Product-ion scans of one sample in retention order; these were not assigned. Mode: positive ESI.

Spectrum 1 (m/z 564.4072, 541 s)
over 60%	564.407
25 to 60%	492.385
5 to 25%	493.390
up to 5%	226.951 362.925 367.296 368.309 237.218 417.758 158.967 166.078 430.914 498.897 557.339 142.942 165.166 392.183 399.250 108.077 411.750 525.110 98.066 494.293 501.416 532.621 562.453 212.144 397.772

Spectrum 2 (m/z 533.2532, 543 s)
over 60%	533.255
5 to 25%	507.270 474.235 445.198 417.200 462.253 431.737 505.261 518.238 530.522 460.154 476.230 340.174 461.273 509.349 459.237 515.252 234.907 136.988 337.222 508.254 279.142 506.214 506.258 105.069 352.221 397.209 203.102

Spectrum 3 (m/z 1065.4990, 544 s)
over 60%	533.254
25 to 60%	535.267 534.257
5 to 25%	536.269
up to 5%	573.186 426.299 479.807 537.077 537.266 226.952 535.031 105.071 473.341 533.002 525.046 615.189 967.403

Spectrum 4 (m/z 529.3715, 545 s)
over 60%	474.242
25 to 60%	461.268 505.254 529.365
5 to 25%	460.221 443.456 181.111 506.680 526.319 286.190 526.593 489.210 365.872 473.263 326.889 148.085 205.189 460.273 302.216 428.199 431.221 285.849 380.203 174.216 445.244 474.412 485.136 176.086

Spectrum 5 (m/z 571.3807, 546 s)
over 60%	571.376
5 to 25%	545.216 395.347 352.235 251.116 418.315 528.980 334.854 539.339 436.180 484.281 297.309 388.247 526.265 327.206 533.310 175.150 177.121 534.317 494.558 553.529 296.308 301.210 337.024 522.259 226.949 278.288 569.328

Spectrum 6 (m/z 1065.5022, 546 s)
over 60%	535.269
25 to 60%	536.272 533.253
5 to 25%	534.255
up to 5%	537.275

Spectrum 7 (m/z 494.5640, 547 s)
over 60%	494.564
5 to 25%	356.909 492.536 242.289 187.150 363.751 492.263 260.943 271.330 492.295 348.179
up to 5%	402.737 288.931 336.247 158.953 336.824 381.321 449.365 492.776 492.436 403.869 455.117 491.267 362.920

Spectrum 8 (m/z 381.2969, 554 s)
over 60%	381.295
5 to 25%	305.209 366.336 366.848 333.201 179.084 312.077 363.277 243.945 379.241 295.192 322.246 226.950

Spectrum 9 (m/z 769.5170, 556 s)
over 60%	424.252 352.230 769.514
25 to 60%	425.257
5 to 25%	354.228 226.952 219.139 334.224 353.231 158.958 430.912 222.159 415.186 299.251 426.247 240.121 500.935 337.310 413.256 491.421 630.508 134.094 243.125 292.105 498.923 396.269 131.052 291.911

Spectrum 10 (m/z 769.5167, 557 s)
over 60%	424.249 769.514
25 to 60%	352.229 425.253
5 to 25%	430.914 353.239 226.950 158.962 634.880 571.101 612.507 91.051 204.107 253.154 415.175 151.101 313.292 362.090 596.539 199.117 394.263 498.902 546.265 766.529 425.461 394.227 453.446 739.378

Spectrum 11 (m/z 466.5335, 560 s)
over 60%	466.534
up to 5%	427.278 207.101 420.227 442.167 136.060 270.320 430.699 256.302 464.275 417.375 418.946 447.296 249.098 335.171 416.323 355.272

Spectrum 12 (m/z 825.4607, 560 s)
over 60%	446.230 825.464
25 to 60%	374.211 402.216 424.254
5 to 25%	447.236 375.215 404.212 754.434 425.250 250.132 470.271 823.531 468.262 753.453 685.889 258.141 267.143 597.439 408.244 251.147 339.169 252.142 438.341 279.232 405.208 621.402 721.455

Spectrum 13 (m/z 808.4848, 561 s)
over 60%	352.231 424.250 805.479
25 to 60%	425.255 806.479 353.235 426.252 804.480
5 to 25%	354.228 427.251 355.226
up to 5%	731.631 799.934 236.166 220.144 787.910 334.215 421.987 806.557 428.245 153.094 410.173 219.135 687.401 236.113 233.031 805.952 448.269

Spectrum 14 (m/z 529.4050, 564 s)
over 60%	529.406
5 to 25%	527.516 508.509 526.518 507.509 490.485 509.509 226.956 510.522 109.100 263.270 336.152 526.826 497.311 527.315 527.699 491.249 510.414 270.243 302.304 278.106 140.120 284.295 440.314 453.335 498.875 243.215 318.924

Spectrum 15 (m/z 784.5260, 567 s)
over 60%	784.525
5 to 25%	226.949 767.504 782.596 636.481 696.514 595.473 740.537 705.485 444.849 780.556 695.655 305.171 767.467 594.465 214.190 497.315 739.389 227.952 149.128 226.063 340.288 760.383 186.141 388.122 523.593 646.870 441.284

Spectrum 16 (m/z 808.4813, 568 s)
over 60%	352.229 424.251 425.254
25 to 60%	805.478 353.233 806.476 804.479 426.249
5 to 25%	354.229 808.481 730.619 427.246 733.496
up to 5%	355.228 236.161 227.142 219.134 336.312 334.217 95.085 162.032 426.354 313.275 359.211 165.094 277.167 427.821 732.620

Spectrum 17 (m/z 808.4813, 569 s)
over 60%	424.249 352.229 425.255
25 to 60%	805.483 806.477 804.478 353.234 354.230 426.248
5 to 25%	355.235 808.470 227.152 806.625 335.219 731.618 219.158 730.615 734.715
up to 5%	357.071 243.159 671.087 193.149 313.270 702.876 335.258 345.281 780.191 334.212

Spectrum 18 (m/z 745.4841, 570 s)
over 60%	745.481
5 to 25%	253.139 158.966 226.952 742.481 334.239 709.378 142.092 724.342 181.009 401.317 321.007 531.249 159.119 423.247 235.126 317.916 498.901 741.476 312.175 609.432 233.183 466.546 521.400 558.217 365.298 308.302 447.262

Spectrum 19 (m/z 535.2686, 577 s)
over 60%	535.270
5 to 25%	533.253 506.245 533.323 472.822 433.202 436.298 294.946 447.214 507.271 435.251 506.869 494.408 228.954 532.856 448.265 346.188 465.215 167.100 264.266 460.803 500.886 504.295 508.276 105.071 381.255 495.351
up to 5%	158.964

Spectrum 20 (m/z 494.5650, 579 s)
over 60%	494.567
5 to 25%	226.951
up to 5%	492.548 288.912 367.901 458.789 54.077 183.031 427.759 233.229 242.282 210.123 428.327 429.899 294.946 106.946 204.042 491.977 344.295 363.076 451.828 239.151 425.244 268.172 380.292 424.358 153.087 362.337

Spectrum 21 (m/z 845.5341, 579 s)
over 60%	777.546 778.548
5 to 25%	779.547 226.954 521.304 808.007 239.249 801.527 288.183 107.968 204.105 780.566 799.533 800.554 217.160 459.335 569.371 131.084 159.117 232.895 498.320 586.437 205.016 207.101 336.196 353.174 424.238 497.307

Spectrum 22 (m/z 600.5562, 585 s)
over 60%	598.394
5 to 25%	598.896 600.552 352.808 472.775 596.841 598.325 270.282 447.902 582.306 583.439 252.278 430.373 263.865 300.287 316.282 598.836 115.957 163.146 427.348 399.740 597.731 264.272 282.280 596.914 122.097 597.264
up to 5%	597.418

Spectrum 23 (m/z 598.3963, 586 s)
over 60%	598.395
5 to 25%	596.408 282.276 582.544 564.529 124.893 210.120 266.281 576.550 135.116 142.937 334.243 158.971 459.224 584.479 119.083 311.139 301.297 429.787 562.864 362.928 352.225 430.939 596.447 596.486 227.138 300.288 588.232

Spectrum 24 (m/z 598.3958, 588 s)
over 60%	598.397
5 to 25%	596.421 582.536 158.962 264.272 300.287 343.187 362.928 282.277 165.163 461.312 228.165 381.267 505.234 399.206 584.566 595.920 596.359 562.359 584.097 270.272 543.884 596.296 583.547 265.272 252.264 262.254 283.281

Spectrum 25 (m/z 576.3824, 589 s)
over 60%	576.383
5 to 25%	226.951 115.073 574.405 573.930 371.168 573.858 224.181 306.905 547.454 352.230 336.258 549.822 278.290 524.495 573.495 568.755 552.294 511.273 574.295 218.120 363.216 427.759 514.483 336.922 442.799 503.205
up to 5%	574.496

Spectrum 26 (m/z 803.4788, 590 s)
over 60%	424.251
25 to 60%	352.231 803.479
5 to 25%	425.254 353.232 170.124 174.161 114.127 461.230
up to 5%	119.085 352.359 680.421 576.357 801.150 419.260 450.264 759.460 426.255 569.432 194.160 421.186 669.063 354.235 522.309 522.592 661.004 260.159 418.209

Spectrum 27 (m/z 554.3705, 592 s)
over 60%	554.370
5 to 25%	551.631 552.423 265.266 519.511 527.992 543.327 551.403 276.158 142.940 173.136 252.265 552.060 220.930 550.355 237.154 329.807 551.901 336.915 455.329 493.541 539.511 544.385 216.921 551.350 420.889

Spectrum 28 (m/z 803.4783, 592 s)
over 60%	424.252
25 to 60%	352.230 803.476 425.256
5 to 25%	226.950 227.147 426.243 424.124 800.457 634.453 665.423 291.198 689.318 801.473 583.861 381.341 158.966 799.551 149.111 285.150 497.293 541.237 143.085 228.075 351.224 228.951 664.956 169.100

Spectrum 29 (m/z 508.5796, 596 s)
over 60%	508.580
5 to 25%	226.967 270.148 500.370 188.107 500.984 454.315 481.247 199.117 201.910 270.318 284.297 228.229 256.293 298.092 466.525 360.203 348.376 371.164 505.315 453.798 371.836 329.235 438.325
up to 5%	492.542

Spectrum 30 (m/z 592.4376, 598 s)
over 60%	592.440 520.417
25 to 60%	521.416
5 to 25%	252.876 522.410 313.277 184.887 589.422 590.520 249.186 159.124 573.410 520.491 556.512 589.521 383.345 349.287 576.627 388.846 344.317 524.831 291.313 310.314 337.281 523.416 587.908 411.117 140.054

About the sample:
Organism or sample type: Cyanobacteria
Acquired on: maXis
Preparation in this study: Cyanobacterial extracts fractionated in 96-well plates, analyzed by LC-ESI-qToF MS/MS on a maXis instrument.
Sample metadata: method: LC-ESI-qToF MS/MS, maXis
Study: Cyanobacteria
